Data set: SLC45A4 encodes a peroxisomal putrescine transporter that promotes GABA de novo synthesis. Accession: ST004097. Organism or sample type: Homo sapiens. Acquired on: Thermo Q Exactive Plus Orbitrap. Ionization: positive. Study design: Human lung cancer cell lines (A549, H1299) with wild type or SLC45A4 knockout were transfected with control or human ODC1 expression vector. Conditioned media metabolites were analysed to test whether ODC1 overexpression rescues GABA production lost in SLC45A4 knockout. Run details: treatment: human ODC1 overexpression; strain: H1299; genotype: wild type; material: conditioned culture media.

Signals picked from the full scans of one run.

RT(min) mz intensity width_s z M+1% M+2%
6.30 245.234 6.8e4 21 - - -
6.30 330.009 6.5e4 2 - - -
6.30 522.925 2.6e5 8 - - -
6.30 198.951 1.2e5 14 - - -
6.30 504.888 8.7e4 5 - - -
6.30 129.052 8.0e4 4 - - -
6.30 321.981 7.8e4 6 - - -
6.30 289.162 7.1e4 18 - - -
6.30 440.922 5.6e4 3 - - -
6.31 239.089 2.5e5 16 - - -
6.31 302.974 2.2e5 13 - - -
6.31 241.116 2.0e5 10 - - -
6.31 286.126 1.2e5 7 - - -
6.31 323.929 7.5e4 11 - - -
6.31 213.110 7.2e4 8 - - -
6.31 257.136 5.3e4 7 - - -
6.32 228.121 7.9e4 5 - - -
6.32 240.981 6.0e4 9 - - -
6.32 361.234 4.5e4 2 - - -
6.32 464.883 1.3e5 6 - - -
6.32 285.142 1.2e5 11 - - -
6.32 620.885 1.0e5 6 - - -
6.32 248.170 7.2e4 16 - - -
6.32 345.911 6.3e4 8 - - -
6.32 504.928 5.8e4 2 - - -
6.32 229.068 5.4e4 1 - - -
6.33 462.904 2.2e5 7 - - -
6.33 204.227 2.1e5 16 - - -
6.33 212.936 1.9e5 7 - - -
6.33 252.929 1.7e5 7 - - -
6.33 486.865 1.1e5 6 - - -
6.33 306.885 6.6e4 12 - - -
6.33 273.095 6.5e4 5 - - -
6.33 355.282 5.9e4 3 - - -
6.33 424.864 5.5e4 6 - - -
6.33 158.165 9.4e4 49 - - -
6.34 524.904 2.0e5 7 - - -
6.34 209.261 1.5e5 18 - - -
6.34 548.866 1.3e5 6 - - -
6.34 180.087 6.6e4 36 - - -
6.34 382.906 5.8e4 3 - - -
6.34 610.866 4.7e4 3 - - -
6.34 358.919 2.0e5 11 - - -
6.34 144.928 1.8e5 15 - - -
6.34 526.884 1.7e5 7 - - -
6.34 402.883 1.6e5 7 - - -
6.34 340.882 1.5e5 8 - - -
6.34 72.082 1.0e5 37 - - -
6.34 223.009 8.3e4 13 - - -
6.34 134.170 7.1e4 30 - - -
6.34 380.875 6.5e4 5 - - -
6.34 249.002 5.4e4 1 - - -
6.34 134.118 5.0e4 32 - - -
6.35 274.936 1.9e5 9 - - -
6.35 215.978 1.7e5 18 - - -
6.35 319.896 6.2e4 9 - - -
6.35 118.150 1.1e5 18 - - -
6.35 153.200 7.0e4 24 - - -
6.35 577.872 5.1e4 6 - - -
6.35 574.912 4.8e4 7 - - -
6.36 84.081 2.1e5 45 - - -
6.36 78.119 9.8e4 27 - - -
6.36 591.939 1.0e5 5 - - -
6.36 133.152 7.6e4 25 - - -
6.37 286.943 6.7e4 15 - - -
6.37 279.939 5.0e4 8 - - -
6.37 160.181 1.2e5 29 - - -
6.37 333.152 1.2e5 19 - - -
6.37 363.163 5.2e4 7 - - -
6.38 135.176 2.6e5 24 - - -
6.38 155.964 1.9e5 20 - - -
6.38 130.142 1.0e5 24 - - -
6.38 239.947 8.4e4 14 - - -
6.38 203.068 5.0e4 4 - - -
6.39 319.137 1.2e5 10 - - -
6.39 224.882 1.1e5 19 - - -
6.40 147.162 2.3e5 30 - - -
6.40 253.924 5.9e4 11 - - -
6.41 104.959 8.8e4 4 - - -
6.42 290.853 6.5e4 13 - - -
6.42 184.889 2.3e5 33 - - -
6.42 181.170 1.4e5 30 - - -
6.43 147.171 6.0e4 4 - - -
6.46 275.110 1.7e5 18 - - -
6.46 161.165 6.2e4 47 - - -
6.48 263.997 5.3e4 14 - - -
6.48 227.187 4.6e4 13 - - -
6.48 100.051 6.8e4 40 - - -
6.49 155.082 5.6e4 19 - - -
6.52 127.123 1.1e5 46 - - -
6.56 216.028 7.7e4 24 - - -
6.56 420.280 5.0e4 10 - - -
6.56 169.170 4.6e4 18 - - -
6.57 401.208 1.2e5 19 - - -
6.60 96.056 5.6e4 69 - - -
6.60 208.935 5.2e4 21 - - -
6.60 114.055 4.6e4 12 - - -
6.60 82.053 4.5e4 28 - - -
6.61 419.276 2.0e5 16 - - -
6.61 144.102 1.1e5 81 - - -
6.61 247.885 5.7e4 26 - - -
6.61 335.182 4.9e4 18 - - -
6.61 119.086 4.6e4 11 - - -
6.63 133.069 2.4e5 12 - - -
6.63 163.907 4.5e4 29 - - -
6.65 135.048 7.4e4 7 - - -
6.65 183.010 5.6e4 32 - - -
6.70 201.997 7.5e4 42 - - -
6.70 145.134 6.6e4 47 - - -
6.70 121.072 5.4e4 8 - - -
6.70 540.331 4.6e4 13 - - -
6.71 204.994 1.1e5 45 - - -
6.72 111.067 6.3e4 34 - - -
6.72 202.001 1.6e5 40 - - -
6.72 437.291 4.7e4 5 - - -
6.74 101.072 1.7e5 36 - - -
6.74 415.278 5.2e4 2 - - -
6.75 196.155 5.3e4 90 - - -
6.75 231.084 2.1e5 49 - - -
6.75 284.814 6.1e4 25 - - -
6.75 172.097 4.5e4 10 - - -
6.76 181.015 1.4e5 40 - - -
6.76 117.030 4.8e4 68 - - -
6.77 222.149 4.6e4 8 - - -
6.78 157.975 2.7e5 42 - - -
6.78 166.052 9.7e4 40 - - -
6.78 176.005 5.1e4 33 - - -
6.78 203.996 4.8e4 28 - - -
6.79 76.076 5.1e4 36 - - -
6.79 201.027 5.0e4 36 - - -
6.80 146.093 6.8e4 42 - - -
6.80 178.994 6.5e4 37 - - -
6.80 114.067 4.8e4 19 - - -
6.80 185.165 4.5e4 30 - - -
6.80 162.113 2.4e5 8 - - -
6.81 141.984 1.3e5 43 - - -
6.81 184.046 9.6e4 39 - - -
6.81 267.180 4.6e4 10 - - -
6.82 260.045 5.4e4 33 - - -
6.82 139.018 4.7e4 29 - - -
6.82 200.034 6.5e4 28 - - -
6.83 157.170 9.2e4 52 - - -
6.83 159.970 1.1e5 42 - - -
6.83 199.039 9.8e4 37 - - -
6.83 98.072 7.2e4 458 - - -
6.83 158.013 5.0e4 36 - - -
6.83 183.062 4.9e4 36 - - -
6.83 223.059 4.6e4 18 - - -
6.84 256.024 5.6e4 17 - - -
6.84 73.029 5.6e4 92 - - -
6.84 198.149 4.5e4 11 - - -
6.85 171.063 5.2e4 14 - - -
6.86 240.028 1.8e5 36 - - -
6.86 415.278 5.7e4 8 - - -
6.86 302.197 4.6e4 22 - - -
6.86 139.087 5.4e4 72 - - -
6.86 245.136 4.7e4 21 - - -
6.87 182.032 2.3e5 40 - - -
6.87 342.213 4.6e4 14 - - -
6.88 194.103 2.3e5 17 - - -
6.88 185.022 8.2e4 41 - - -
6.88 628.383 4.9e4 5 - - -
6.88 213.153 4.6e4 51 - - -
6.88 129.077 1.8e5 26 - - -
6.88 182.139 5.4e4 25 - - -
6.88 168.077 4.8e4 10 - - -
6.90 214.988 2.2e5 34 - - -
6.90 592.391 5.0e4 35 - - -
6.91 614.940 2.4e5 11 1 21 -
6.91 573.912 1.7e5 12 - - -
6.91 576.911 1.3e5 11 - - -
6.91 167.049 1.2e5 42 - - -
6.91 242.023 7.2e4 41 - - -
6.91 242.053 7.0e4 38 - - -
6.91 556.885 6.8e4 13 - - -
6.91 612.944 6.3e4 8 - - -
6.91 495.869 6.2e4 14 - - -
6.91 478.860 5.6e4 10 - - -
6.91 535.884 2.2e5 12 - - -
6.91 597.914 1.7e5 12 - - -
6.91 225.072 1.5e5 38 - - -
6.91 100.087 1.2e5 50 - - -
6.91 206.078 1.1e5 41 - - -
6.91 586.964 8.8e4 10 - - -
6.91 125.082 5.1e4 20 - - -
6.91 650.396 4.6e4 16 - - -
6.92 115.062 1.0e5 43 - - -
6.92 176.092 7.0e4 13 - - -
6.92 538.881 2.1e5 12 - - -
6.92 256.014 8.7e4 21 - - -
6.92 142.134 8.6e4 32 - - -
6.92 218.034 6.2e4 26 - - -
6.92 437.291 5.0e4 9 - - -
6.93 164.030 9.7e4 19 - - -
6.93 595.935 9.5e4 10 - - -
6.93 106.087 2.7e5 27 - - -
6.93 399.178 6.5e4 29 - - -
6.93 317.209 5.7e4 26 - - -
6.94 139.050 2.1e5 58 - - -
6.94 87.067 5.9e4 47 - - -
6.95 182.103 9.7e4 16 - - -
6.95 244.264 6.1e4 537 - - -
6.95 238.165 5.0e4 57 - - -
6.95 250.025 4.7e4 11 - - -
6.95 138.066 4.6e4 113 - - -
6.95 143.082 4.5e4 36 - - -
6.95 512.896 7.7e4 14 - - -
6.96 539.883 5.5e4 6 - - -
6.96 187.058 2.7e5 14 - - -
6.96 567.942 8.1e4 13 - - -
6.96 550.914 7.1e4 18 - - -
6.96 574.913 6.6e4 21 - - -
6.96 584.357 5.4e4 35 - - -
6.96 392.265 4.6e4 11 - - -
6.97 406.280 1.2e5 30 - - -
6.97 338.108 8.0e4 36 - - -
6.97 89.055 5.2e4 38 - - -
6.97 155.082 4.9e4 15 - - -
6.97 74.061 1.2e5 26 - - -
6.98 245.113 5.3e4 7 - - -
6.98 113.035 5.1e4 41 - - -
6.99 315.123 1.4e5 56 - - -
6.99 141.066 7.0e4 40 - - -
6.99 229.987 6.3e4 10 - - -
6.99 160.097 5.9e4 32 - - -
6.99 385.210 5.4e4 26 - - -
6.99 165.076 5.3e4 10 - - -
6.99 301.213 4.6e4 19 - - -
6.99 203.092 4.7e4 79 - - -
7.00 227.992 1.7e5 7 - - -
7.00 210.019 5.1e4 8 - - -
7.00 130.061 1.2e5 41 - - -
7.00 250.995 6.5e4 33 - - -
7.00 126.067 5.2e4 53 - - -
7.00 222.113 4.6e4 57 - - -
7.00 220.118 4.5e4 34 - - -
7.01 197.090 6.9e4 48 - - -
7.02 178.023 5.3e4 31 - - -
7.03 128.071 4.9e4 22 - - -
7.05 262.113 5.6e4 47 - - -
7.05 266.175 4.7e4 19 - - -
7.07 125.071 1.8e5 731 - - -
7.09 163.907 4.9e4 24 - - -
7.09 284.814 4.9e4 14 - - -
7.10 203.934 1.3e5 65 - - -
7.11 247.885 4.5e4 23 - - -
7.12 350.327 5.1e4 45 - - -
7.15 138.030 4.7e4 32 - - -
7.16 347.095 2.0e5 7 - - -
7.17 369.077 8.1e4 8 - - -
7.17 76.040 7.5e4 13 - - -
7.18 234.170 1.3e5 41 - - -
7.21 200.968 4.5e4 19 - - -
7.23 158.068 4.7e4 25 - - -
7.23 225.052 1.5e5 111 - - -
7.23 269.016 1.4e5 30 - - -
7.24 230.989 1.3e5 107 - - -
7.24 182.978 2.5e5 122 - - -
7.24 214.984 5.9e4 22 - - -
7.24 180.049 5.5e4 36 - - -
7.26 232.023 5.6e4 29 - - -
7.28 249.050 1.3e5 29 - - -
7.28 247.034 9.3e4 29 - - -
7.28 232.047 4.7e4 24 - - -
7.29 360.151 9.2e4 8 - - -
7.31 242.079 2.1e5 358 - - -
7.31 365.106 1.8e5 10 - - -
7.31 207.018 6.2e4 31 - - -
7.31 195.080 4.5e4 6 - - -
7.35 254.005 1.7e5 30 - - -
7.35 264.061 8.9e4 29 - - -
7.37 244.094 1.9e5 122 - - -
7.37 226.034 5.7e4 30 - - -
7.37 163.983 4.8e4 28 - - -
7.39 208.935 6.6e4 29 - - -
7.39 233.005 5.2e4 26 - - -
7.41 194.998 4.7e4 25 - - -
7.43 327.142 5.0e4 29 - - -
7.44 564.360 4.5e4 16 - - -
7.44 198.149 4.7e4 34 - - -
7.45 330.958 7.1e4 8 - - -
7.45 264.145 4.8e4 110 - - -
7.45 460.276 4.6e4 37 - - -
7.45 301.213 4.6e4 2 - - -
7.46 680.444 4.9e4 28 - - -
7.46 159.113 4.5e4 33 - - -
7.47 628.884 5.0e4 3 - - -
7.47 195.149 4.5e4 29 - - -
7.47 209.173 4.5e4 36 - - -
7.48 277.128 2.9e5 151 - - -
7.48 147.134 2.6e5 8 - - -
7.48 178.072 4.6e4 3 - - -
7.48 430.265 5.5e4 51 - - -
7.48 131.056 5.3e4 2 - - -
7.48 289.293 5.2e4 40 - - -
7.49 274.274 7.9e4 367 - - -
7.49 415.278 6.5e4 16 - - -
7.49 650.396 5.7e4 21 - - -
7.49 172.097 5.6e4 45 - - -
7.49 147.162 4.5e4 15 - - -
7.49 155.076 5.4e4 137 - - -
7.49 360.223 5.1e4 42 - - -
7.49 363.228 4.9e4 3 - - -
7.49 268.984 4.8e4 13 - - -
7.50 378.092 8.6e4 17 - - -
7.50 394.353 5.5e4 47 - - -
7.50 564.360 5.1e4 25 - - -
7.50 322.213 4.7e4 15 - - -
7.50 227.089 5.4e4 36 - - -
7.51 131.047 1.1e5 12 - - -
7.51 273.044 5.4e4 17 - - -
7.51 284.999 5.3e4 13 - - -
7.51 184.134 5.2e4 62 - - -
7.51 437.035 1.6e5 13 - - -
7.51 253.045 9.4e4 31 - - -
7.51 207.159 5.9e4 544 - - -
7.51 213.023 4.8e4 10 - - -
7.52 315.128 2.1e5 5 - - -
7.52 203.223 1.0e5 13 - - -
7.52 373.043 6.9e4 10 - - -
7.52 310.222 6.9e4 95 - - -
7.52 539.173 5.7e4 7 - - -
7.52 540.331 5.4e4 34 - - -
7.52 197.128 4.6e4 7 - - -
7.52 205.130 2.2e5 10 - - -
7.52 188.035 1.1e5 11 - - -
7.52 349.066 1.0e5 9 - - -
7.52 207.014 1.0e5 9 - - -
7.52 252.171 1.0e5 11 - - -
7.52 263.017 9.2e4 15 - - -
7.52 237.196 9.2e4 546 - - -
7.52 293.146 9.0e4 8 - - -
7.52 505.161 7.9e4 7 - - -
7.52 527.143 7.8e4 4 - - -
7.52 129.066 6.1e4 17 - - -
7.52 157.050 6.0e4 125 - - -
7.52 135.176 5.1e4 22 - - -
7.52 477.162 5.1e4 4 - - -
7.52 245.045 5.1e4 9 - - -
7.52 495.135 4.6e4 5 - - -
7.53 359.092 2.6e5 8 - - -
7.53 371.047 1.7e5 10 - - -
7.53 354.114 1.6e5 9 - - -
7.53 399.178 7.5e4 18 - - -
7.53 170.056 7.3e4 8 - - -
7.53 353.075 5.9e4 8 - - -
7.53 284.186 5.7e4 109 - - -
7.53 273.167 5.6e4 15 - - -
7.53 179.118 5.0e4 116 - - -
7.53 222.149 4.9e4 8 - - -
7.53 400.254 4.8e4 6 - - -
7.53 241.148 4.7e4 55 - - -
7.54 140.057 6.4e4 23 - - -
7.54 177.143 5.0e4 4 - - -
7.54 342.213 4.5e4 55 - - -
7.55 116.082 4.8e4 12 - - -
7.55 246.976 4.7e4 14 - - -
7.55 401.208 1.6e5 127 - - -
7.55 420.280 1.1e5 28 - - -
7.55 102.075 8.8e4 12 - - -
7.55 331.093 7.9e4 10 - - -
7.55 393.103 6.5e4 19 - - -
7.55 252.189 6.2e4 461 - - -
7.55 326.218 5.3e4 50 - - -
7.55 82.053 5.2e4 93 - - -
7.55 164.079 4.9e4 138 - - -
7.56 132.054 1.8e5 13 - - -
7.56 459.017 9.8e4 14 - - -
7.56 130.003 9.4e4 14 - - -
7.56 252.096 7.9e4 9 - - -
7.56 244.023 6.2e4 14 - - -
7.56 591.938 5.5e4 2 - - -
7.56 438.380 5.3e4 88 - - -
7.56 238.165 5.2e4 7 - - -
7.56 181.134 5.0e4 44 - - -
7.56 379.032 7.2e4 9 - - -
7.56 202.144 5.3e4 85 - - -
7.56 628.383 4.9e4 35 - - -
7.56 386.239 4.6e4 12 - - -
7.56 342.239 4.6e4 25 - - -
7.57 130.097 1.0e5 12 - - -
7.57 75.101 4.7e4 6 - - -
7.57 290.966 2.5e5 18 - - -
7.57 147.019 2.2e5 4 - - -
7.57 335.182 7.8e4 129 - - -
7.57 333.022 6.7e4 17 - - -
7.57 209.139 4.9e4 155 - - -
7.58 147.133 2.5e5 8 - - -
7.58 288.290 2.0e5 545 - - -
7.58 169.170 4.5e4 2 - - -
7.58 229.203 4.8e4 12 - - -
7.58 153.209 4.5e4 4 - - -
7.59 318.264 5.4e4 33 - - -
7.59 220.118 4.8e4 16 - - -
7.59 540.330 4.6e4 7 - - -
7.60 130.004 5.8e4 3 - - -
7.62 131.056 4.7e4 6 - - -
7.63 169.170 4.5e4 7 - - -
7.65 330.958 6.1e4 13 - - -
7.65 147.134 1.4e5 2 - - -
